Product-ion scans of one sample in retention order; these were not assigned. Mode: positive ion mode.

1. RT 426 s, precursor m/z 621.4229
54.0671	2
57.0705	5
74.0971	100
75.1007	2
140.0428	2
147.1855	9
162.0379	2
183.1621	34
185.1596	7
205.0156	2
278.9181	2
303.3195	3
395.7472	2
509.0697	2

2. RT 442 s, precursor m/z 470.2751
57.0707	10
74.0970	100
229.7425	2

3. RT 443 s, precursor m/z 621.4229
74.0971	100
147.1853	8
183.1624	42
185.1592	9
240.7905	2
303.3253	3
455.8495	2
593.0082	2

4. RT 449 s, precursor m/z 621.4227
57.0707	4
73.0885	2
74.0971	100
75.1005	3
110.9456	3
147.1854	11
183.1624	49
185.1591	11
222.1480	8
328.7793	3
453.2825	3
584.5997	3

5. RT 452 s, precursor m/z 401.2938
74.0970	100
107.0857	2
147.1861	4
173.0973	2
183.1621	11
218.2793	13
221.1329	3
303.3412	3
323.1627	2
331.7147	2

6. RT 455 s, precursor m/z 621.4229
57.0708	2
74.0971	100
147.1859	8
183.1624	41
185.1593	10
222.1523	5

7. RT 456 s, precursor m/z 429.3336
57.0706	10
74.0970	100
185.1316	3
201.1264	3
303.3154	4

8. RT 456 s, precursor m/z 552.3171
57.0705	11
74.0970	100
75.1003	2
218.9689	11
303.3444	2

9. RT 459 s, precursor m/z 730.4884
57.0706	3
74.0970	100
110.9800	2
135.9756	2
147.1857	15
152.0289	2
160.0701	2
183.1622	81
185.1592	17
227.8142	3
292.2289	4
294.2259	2
303.3301	4
324.9622	2
327.9648	3
401.2896	3
637.8914	2

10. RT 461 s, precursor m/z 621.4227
57.0703	4
74.0970	100
122.0781	2
147.1856	10
183.1622	38
185.1596	11
303.3207	2

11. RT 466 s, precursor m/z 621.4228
57.0705	4
74.0970	100
147.1853	7
183.1625	39
185.1600	10
218.2366	11
229.8385	2
303.3305	2

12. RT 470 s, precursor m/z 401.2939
57.0704	4
74.0970	100
121.0644	2
130.1371	2
147.1855	4
173.0944	2
183.1626	15
249.1268	2
275.2134	2
303.3410	2
387.1230	2

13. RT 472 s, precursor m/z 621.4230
57.0707	3
74.0971	100
75.1005	2
114.0903	2
133.0242	2
147.1858	10
183.1623	50
183.9213	2
185.1597	14
258.1951	2
270.8266	2
303.3249	4
432.9169	2
492.1424	2

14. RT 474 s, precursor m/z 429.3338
57.0705	11
74.0971	100
95.0853	3
130.1145	3
281.1902	2
303.3052	3
303.3387	4
399.8107	3

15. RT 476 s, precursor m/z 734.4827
74.0970	100
75.8829	4
110.1138	4
147.1849	12
183.1624	44
185.1595	47
235.2424	5
424.8521	5

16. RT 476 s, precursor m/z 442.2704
56.9932	2
57.0705	12
74.0971	100
181.0647	29
267.1024	9
352.1528	3
383.1578	2

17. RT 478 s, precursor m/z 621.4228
74.0970	100
147.1859	9
183.1623	47
185.1590	12
303.3205	2

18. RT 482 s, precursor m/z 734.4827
74.0971	100
103.9967	3
147.1852	11
183.1624	43
185.1595	35
197.1344	4
303.3171	5
303.3517	3
429.9322	5
707.5185	4

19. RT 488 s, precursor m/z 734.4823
54.0288	3
57.0708	4
74.0970	100
147.1855	13
183.1622	42
185.1594	43
217.8820	32
303.3194	5
314.0031	4
542.7473	4

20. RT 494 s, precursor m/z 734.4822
74.0971	100
78.9109	3
93.9733	4
147.1856	6
162.1375	4
183.1623	42
185.1596	43
195.1039	4
212.0380	4
217.1332	32
217.1588	6
253.9460	4
294.2255	5
303.3272	10
307.3272	3
370.7388	5
375.7894	4
639.4154	4

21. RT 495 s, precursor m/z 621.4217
57.0706	3
69.0446	4
74.0970	100
75.1003	3
147.1856	6
183.1622	42
185.1594	9
621.4183	84

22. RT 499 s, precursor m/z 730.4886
74.0970	100
147.1855	13
183.1624	78
185.1595	15
292.2263	4
294.2235	2
303.3459	2
401.2878	2
403.2909	2

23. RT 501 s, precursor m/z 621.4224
74.0970	100
75.1004	3
147.1854	8
183.1623	44
185.1593	11
428.2849	2
621.4177	32

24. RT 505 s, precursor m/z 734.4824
57.0707	4
74.0970	100
122.9988	4
147.1854	11
183.1622	34
185.1595	38
222.9156	4
228.0913	4
303.3215	5
470.4151	5

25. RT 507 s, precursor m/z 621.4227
74.0970	100
147.1854	9
183.1623	49
185.1597	12
223.2486	3
621.4214	3

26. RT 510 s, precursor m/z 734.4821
55.9834	3
57.0705	5
74.0971	100
147.1856	9
183.1624	32
185.1591	32
196.7971	3
239.0352	3
239.2681	3
300.2842	3
541.0440	3

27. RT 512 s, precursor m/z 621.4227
57.0705	3
74.0970	100
147.1855	9
183.1621	47
185.1597	14
223.2517	2

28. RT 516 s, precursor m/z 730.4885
57.0705	3
74.0970	100
147.1855	11
183.1623	86
185.1592	16
292.2283	4
294.2253	3
303.3219	2
403.2904	3

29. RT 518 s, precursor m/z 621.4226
57.0705	2
74.0970	100
147.1861	9
183.1623	46
185.1588	11
303.3224	3

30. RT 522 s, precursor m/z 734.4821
74.0970	100
147.1854	12
183.1622	41
185.1592	46
300.2484	5
375.3885	4

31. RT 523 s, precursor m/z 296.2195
69.9292	5
158.2012	6
217.1335	5
218.8672	11
229.9659	5
240.8377	5
296.2193	100

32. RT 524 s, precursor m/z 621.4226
57.0707	3
74.0970	100
147.1856	8
183.1622	45
185.1591	11
221.2549	6
287.1782	2
423.8311	3
579.0857	2

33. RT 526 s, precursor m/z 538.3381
57.0706	14
74.0971	100
152.9386	4
303.3296	6
385.2935	5

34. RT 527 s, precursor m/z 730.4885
57.0707	3
74.0971	100
147.1860	13
183.1624	82
185.1593	15
292.2283	5
401.2962	3
403.2918	3

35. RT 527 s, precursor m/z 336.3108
57.0706	11
57.0734	3
74.0970	100
92.0040	3
209.0060	4
218.0006	11
218.0274	10
303.3364	4
331.4118	4

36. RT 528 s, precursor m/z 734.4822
57.0706	3
67.0596	3
74.0970	100
106.9196	4
135.1152	3
147.1856	11
183.1621	42
185.1594	37
222.8240	7
294.2280	4
468.2078	3

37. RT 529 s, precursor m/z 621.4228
57.0704	2
74.0970	100
147.1857	8
183.1622	52
185.1594	10
291.3322	2
303.3331	3

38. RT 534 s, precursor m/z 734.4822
74.0970	100
147.1852	10
164.1367	4
183.1624	48
185.1595	41
218.2758	21
218.8407	4
240.7457	3
303.3411	4
403.2904	4
547.7518	4
590.1540	4

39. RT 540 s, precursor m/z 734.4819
57.9546	3
74.0970	100
147.1861	8
167.9413	3
175.8830	4
183.1627	42
185.1593	38
405.2949	4

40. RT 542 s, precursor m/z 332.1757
58.0658	32
60.9066	2
86.0606	100
95.0864	3
132.0285	2
135.1171	2
180.0808	31
221.0142	6
237.8135	2
247.1234	3
265.1016	4
265.1332	55
308.8989	3
332.1746	25

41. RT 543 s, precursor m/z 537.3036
70.0790	5
71.1015	5
74.0970	52
120.1577	5
149.8785	6
417.9065	6
537.3030	100

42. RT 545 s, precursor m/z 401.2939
57.0706	4
74.0970	100
109.1022	2
147.1853	4
183.1620	13
217.0349	11
217.0621	8
303.3155	3
343.1312	5

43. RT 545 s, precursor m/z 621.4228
74.0970	100
75.1001	2
147.1853	9
183.1623	57
185.1593	14
303.3326	2

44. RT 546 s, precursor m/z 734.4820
60.0708	4
69.0695	4
74.0970	100
75.1005	4
147.1858	12
183.1626	52
185.1590	48
270.7004	4
294.2258	6
405.2797	4
576.4716	4

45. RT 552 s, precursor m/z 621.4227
74.0970	100
147.1853	7
183.1623	45
185.1596	12
221.7845	3
221.8057	3

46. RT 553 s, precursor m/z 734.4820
74.0970	100
147.1850	9
178.2149	4
183.1621	47
185.1591	40
240.1318	4
294.2253	5
330.8205	3
582.4130	4

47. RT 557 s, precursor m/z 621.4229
57.0707	2
74.0970	100
75.1004	2
147.1854	9
183.1623	44
185.1589	11
222.8635	5

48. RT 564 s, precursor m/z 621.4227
57.0706	2
74.0970	100
79.9974	2
147.1857	11
183.1624	56
185.1595	12
266.7025	2

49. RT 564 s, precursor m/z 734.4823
57.0705	4
74.0970	100
132.9647	3
147.1859	7
183.1623	46
185.1593	40
196.1119	4
222.2199	4
298.2106	4
303.3349	3
305.9260	3

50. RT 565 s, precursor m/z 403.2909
57.0705	4
74.0970	100
95.0858	3
101.0514	3
107.0857	3
147.1858	4
148.9532	3
183.1622	7
185.1592	3
203.2174	3
221.7781	8
283.2626	8
284.2663	30
296.1985	3
343.1300	6
363.6955	3
375.1671	22
398.1835	11

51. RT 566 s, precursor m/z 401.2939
74.0970	100
80.9482	2
147.1855	3
183.1623	11
217.9840	8
218.0109	6
303.3224	3
343.1313	13

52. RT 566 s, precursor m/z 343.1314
74.0969	9
81.0703	7
89.9965	4
95.0165	11
95.0854	7
105.0333	7
171.0275	4
187.1116	4
199.1109	4
303.3335	8
343.1313	100

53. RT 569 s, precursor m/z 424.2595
57.0706	11
74.0970	100
184.9458	2
217.0247	5
217.0502	15
303.3172	5

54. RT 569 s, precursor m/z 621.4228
57.0707	3
74.0970	100
147.1856	9
183.1622	53
185.1590	13

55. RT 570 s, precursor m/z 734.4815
52.0732	4
74.0970	100
104.0078	3
138.0833	4
147.1853	13
149.8231	3
183.1623	42
185.1593	45
218.1230	17
218.1481	5
449.2968	3
531.6603	4
569.1467	4
665.1625	4

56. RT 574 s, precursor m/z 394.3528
57.0705	13
60.0844	4
74.0970	100
152.8588	4
259.9171	4
265.7870	4
308.1115	5

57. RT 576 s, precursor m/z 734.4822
74.0970	100
147.1853	13
183.1621	35
185.1589	35
194.1131	3
217.9345	10
217.9616	12
303.3117	4
303.3464	4
341.9388	4
462.2208	4
617.0858	4

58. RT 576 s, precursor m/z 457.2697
57.0707	10
69.0344	7
74.0970	100
129.9631	6
178.8270	6
181.0646	30
219.9067	20
259.9225	6

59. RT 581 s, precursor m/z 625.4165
62.9385	5
74.0971	100
75.0014	5
75.1001	5
183.1624	20
185.1592	35
222.9290	13

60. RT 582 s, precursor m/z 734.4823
59.9587	3
74.0971	100
147.1859	9
183.1625	42
184.1649	4
185.1592	45
195.9212	4
221.7784	7
221.8004	4
478.3510	4
717.5328	4

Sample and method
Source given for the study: environmental samples
Instrument: Q Exactive
Method: LC-MS/MS positive mode, Q Exactive
Setting: shipboard incubation experiment
Material: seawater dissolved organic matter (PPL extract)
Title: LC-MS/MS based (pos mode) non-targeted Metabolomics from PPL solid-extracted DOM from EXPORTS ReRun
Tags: dom, EXPORTS, Marine Metabolomics
MassIVE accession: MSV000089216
